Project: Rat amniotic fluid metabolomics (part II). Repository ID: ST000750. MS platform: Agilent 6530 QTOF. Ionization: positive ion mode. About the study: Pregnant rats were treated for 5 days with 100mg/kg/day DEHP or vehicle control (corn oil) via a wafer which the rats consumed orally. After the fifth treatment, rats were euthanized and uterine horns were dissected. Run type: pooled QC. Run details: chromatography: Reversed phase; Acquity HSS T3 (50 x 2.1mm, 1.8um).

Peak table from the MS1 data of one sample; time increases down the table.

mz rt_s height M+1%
381.735 1446 4.6e3 51
437.724 1446 3.5e3 40
780.542 1446 3.2e3 -
450.299 1446 2.9e3 -
791.512 1446 2.5e3 -
295.196 1446 2.3e3 -
896.533 1446 2.2e3 -
736.570 1446 2.1e3 -
382.733 1447 3.1e3 47
424.735 1447 2.3e3 73
766.540 1447 2.5e3 58
185.110 1448 5.5e3 -
398.255 1448 2.7e3 -
309.207 1448 2.5e3 -
850.692 1448 2.4e3 -
178.949 1448 2.0e3 -
915.707 1449 4.9e3 66
757.561 1449 2.4e3 -
385.274 1449 2.0e3 -
751.573 1449 9.2e3 52
799.677 1449 7.7e3 55
485.361 1449 4.1e3 34
416.368 1449 3.8e3 -
965.723 1449 3.5e3 -
783.574 1449 3.5e3 -
413.264 1449 3.3e3 -
865.688 1449 2.7e3 55
899.712 1449 2.4e3 -
393.265 1449 2.1e3 -
758.572 1449 2.1e3 -
438.349 1450 4.4e3 -
849.691 1450 4.3e3 -
367.337 1450 4.3e3 36
901.725 1450 4.2e3 66
907.741 1450 3.8e3 -
445.369 1450 3.4e3 36
847.680 1450 3.4e3 73
305.019 1450 2.3e3 -
453.335 1450 2.0e3 -
481.401 1450 3.3e3 36
